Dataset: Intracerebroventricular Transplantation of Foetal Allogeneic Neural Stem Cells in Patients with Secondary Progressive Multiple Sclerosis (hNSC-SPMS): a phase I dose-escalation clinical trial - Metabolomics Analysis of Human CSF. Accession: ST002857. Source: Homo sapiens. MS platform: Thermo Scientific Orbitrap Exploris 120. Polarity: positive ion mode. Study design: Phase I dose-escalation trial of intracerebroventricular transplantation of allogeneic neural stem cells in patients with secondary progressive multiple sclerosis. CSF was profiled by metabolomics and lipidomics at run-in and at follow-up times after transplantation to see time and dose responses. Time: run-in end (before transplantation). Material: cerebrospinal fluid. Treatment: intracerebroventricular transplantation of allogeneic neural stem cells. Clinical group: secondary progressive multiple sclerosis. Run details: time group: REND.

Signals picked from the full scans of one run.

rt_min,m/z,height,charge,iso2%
0.34,120.0269,6.0e4,-,-
0.34,292.3758,5.2e4,-,-
0.34,143.9590,1.5e5,-,-
0.35,255.3756,4.5e4,-,-
0.35,118.0294,4.4e4,-,-
0.36,119.0294,9.6e4,-,-
0.36,181.9958,5.7e4,-,-
0.36,78.5003,6.0e4,-,-
0.37,68.9935,4.9e5,-,-
0.37,87.0918,7.5e4,-,-
0.38,259.0286,4.5e4,-,-
0.38,115.9642,2.4e5,-,-
0.38,87.5057,6.1e4,-,-
0.39,181.9957,5.3e4,-,-
0.39,115.0503,5.0e4,-,-
0.39,100.0140,2.4e5,-,-
0.39,101.0115,1.2e5,-,-
0.39,90.5071,7.4e5,-,-
0.39,227.2006,4.8e4,-,-
0.39,101.1076,4.4e4,-,-
0.40,68.9935,4.6e5,-,-
0.41,119.0294,8.6e4,-,-
0.41,88.5033,5.6e4,-,-
0.41,333.2906,4.8e4,-,-
0.42,119.5174,5.3e4,-,-
0.42,186.9926,5.6e4,-,-
0.43,68.9935,4.8e5,-,-
0.43,87.5057,5.7e4,-,-
0.43,181.9956,5.2e4,-,-
0.43,151.0754,4.7e4,-,-
0.44,101.0118,1.0e5,-,-
0.44,656.2267,4.8e4,-,-
0.44,119.0294,8.9e4,-,-
0.44,73.0648,4.4e4,-,-
0.44,340.2847,4.4e4,-,-
0.44,153.1274,5.0e4,-,-
0.45,275.8888,6.4e4,-,-
0.45,127.0391,4.0e5,-,-
0.45,78.5000,5.0e4,-,-
0.46,114.5258,4.8e4,-,-
0.47,143.9590,1.3e5,-,-
0.48,115.9642,2.5e5,-,-
0.49,154.0444,5.3e4,-,-
0.49,91.0087,5.0e4,-,-
0.49,90.5071,7.2e5,-,-
0.49,113.0294,5.2e4,-,-
0.49,169.9773,5.1e4,-,-
0.49,243.1592,4.7e4,-,-
0.50,199.9879,2.3e5,-,-
0.51,113.0711,5.2e4,-,-
0.51,111.5302,5.0e4,-,-
0.52,119.0295,1.1e5,-,-
0.52,181.9958,4.9e4,-,-
0.52,88.0232,5.4e4,-,-
0.53,476.3220,9.2e4,-,-
0.54,79.9967,5.3e4,-,-
0.54,596.1379,4.6e4,-,-
0.54,112.5196,5.7e4,-,-
0.54,259.0285,4.5e4,-,-
0.55,181.9960,5.1e4,-,-
0.56,159.9648,9.5e4,-,-
0.56,87.5058,8.5e4,-,-
0.57,122.0683,5.0e4,-,-
0.57,116.0528,4.5e4,-,-
0.57,143.9590,1.3e5,-,-
0.57,119.0294,1.0e5,-,-
0.57,68.9935,6.7e5,-,-
0.57,295.8831,5.1e4,-,-
0.58,98.0162,9.2e4,-,-
0.58,112.5198,7.5e4,-,-
0.58,71.5289,6.0e5,-,-
0.58,129.0198,3.5e5,-,-
0.58,91.0278,1.9e5,-,-
0.59,184.9855,4.6e5,-,-
0.59,218.1570,3.2e5,-,-
0.59,271.9166,1.7e5,-,-
0.59,99.0337,1.2e5,-,-
0.59,274.9449,1.2e5,-,-
0.59,167.0128,7.1e5,-,-
0.59,103.0533,6.5e5,-,-
0.59,296.9655,5.0e5,-,-
0.59,99.5314,4.3e5,-,-
0.59,110.5417,2.8e5,-,-
0.59,233.6178,2.8e5,-,-
0.59,82.0225,2.4e5,-,-
0.59,134.0450,2.0e5,-,-
0.59,232.9229,1.9e5,-,-
0.59,84.9599,1.7e5,-,-
0.59,84.0339,1.7e5,-,-
0.59,78.0370,1.7e5,-,-
0.59,253.9437,1.7e5,-,-
0.59,109.5607,1.6e5,-,-
0.59,87.5343,1.5e5,-,-
0.59,103.0507,1.5e5,-,-
0.59,146.4969,1.4e5,-,-
0.59,281.0617,1.3e5,-,-
0.59,231.0351,1.2e5,-,-
0.59,111.0605,1.2e5,-,-
0.59,76.0395,1.1e5,-,-
0.59,232.1727,1.1e5,-,-
0.59,318.9085,1.1e5,-,-
0.59,341.9245,9.0e4,-,-
0.59,263.0030,8.6e4,-,-
0.59,104.0534,8.6e4,-,-
0.60,124.0412,7.2e5,-,-
0.60,103.5517,6.7e5,-,-
0.60,224.9897,6.2e5,-,-
0.60,218.9836,5.3e5,-,-
0.60,170.0410,5.1e5,-,-
0.60,239.9667,5.0e5,-,-
0.60,143.9969,4.5e5,-,-
0.60,103.0546,4.4e5,-,-
0.60,244.9468,4.1e5,1,-
0.60,85.0449,3.6e5,-,-
0.60,242.6232,3.3e5,-,-
0.60,98.0346,3.1e5,-,-
0.60,257.9772,2.8e5,-,-
0.60,104.5416,2.8e5,-,-
0.60,93.0389,2.7e5,-,-
0.60,284.0215,2.7e5,-,-
0.60,95.5458,2.4e5,-,-
0.60,220.9813,2.1e5,-,-
0.60,245.9947,2.0e5,-,-
0.60,88.0232,2.0e5,-,-
0.60,423.9552,1.9e5,-,-
0.60,216.9506,1.9e5,-,-
0.60,318.0711,1.7e5,-,-
0.60,80.5321,1.5e5,-,-
0.60,400.9391,1.4e5,-,-
0.60,122.5371,1.3e5,-,-
0.60,262.0065,1.1e5,-,-
0.60,86.9928,1.1e5,-,-
0.60,286.0190,1.0e5,-,-
0.60,260.0103,9.2e4,-,-
0.60,425.9525,9.1e4,-,-
0.60,239.0164,9.0e4,-,-
0.60,202.9706,8.8e4,-,-
0.60,170.0298,7.9e4,-,-
0.60,97.9916,7.9e4,-,-
0.60,177.0244,7.8e4,-,-
0.60,382.9285,6.9e4,-,-
0.60,174.0247,6.6e4,-,-
0.60,280.9933,5.6e4,-,-
0.60,65.0112,4.7e4,-,-
0.60,225.9866,5.6e5,1,-
0.60,71.5307,5.4e5,-,-
0.60,97.5518,4.1e5,-,-
0.60,280.0631,3.6e5,2,-
0.60,448.2907,3.1e5,-,-
0.60,92.0428,2.6e5,-,-
0.60,156.0506,2.4e5,-,-
0.60,165.0509,2.3e5,-,-
0.60,103.5482,2.1e5,-,-
0.60,286.0258,2.1e5,-,-
0.60,195.0615,2.0e5,-,-
0.60,92.5412,1.8e5,-,-
0.60,219.9844,1.6e5,-,-
0.60,282.0309,1.5e5,-,-
0.60,92.5225,1.3e5,-,-
0.60,227.9444,1.3e5,-,-
0.60,128.5198,1.3e5,-,-
0.60,471.2076,1.2e5,-,-
0.60,92.5404,1.2e5,-,-
0.60,299.9644,1.2e5,-,-
0.60,161.0296,1.1e5,-,-
0.60,218.6583,1.0e5,-,-
0.60,90.0467,9.8e4,-,-
0.60,192.0617,9.1e4,-,-
0.60,140.0557,8.3e4,-,-
0.60,508.1884,7.7e4,-,-
0.60,104.0429,7.5e4,-,-
0.61,168.0506,5.7e5,1,26
0.61,139.5273,4.2e5,-,-
0.61,124.0425,4.0e5,-,-
0.61,97.0532,3.4e5,-,-
0.61,75.0322,3.3e5,-,-
0.61,261.0055,2.9e5,-,-
0.61,103.5426,2.7e5,-,-
0.61,84.0115,2.4e5,-,-
0.61,142.0350,2.3e5,-,-
0.61,156.0142,2.2e5,-,-
0.61,317.0724,2.0e5,-,-
0.61,134.9890,1.9e5,-,-
0.61,164.0669,1.5e5,-,-
0.61,103.5607,1.5e5,-,-
0.61,182.9623,1.3e5,-,-
0.61,90.0455,1.3e5,-,-
0.61,140.5261,1.2e5,-,-
0.61,130.5220,1.2e5,-,-
0.61,90.0551,1.0e5,-,-
0.61,424.9563,1.0e5,-,-
0.61,143.9943,9.8e4,-,-
0.61,177.0509,8.9e4,-,-
0.61,111.5582,8.3e4,-,-
0.61,82.0395,3.9e5,-,-
0.61,118.0351,2.7e5,-,-
0.61,243.0536,2.4e5,2,-
0.61,107.0399,2.2e5,-,-
0.61,84.0349,1.8e5,-,-
0.61,284.0802,1.7e5,-,-
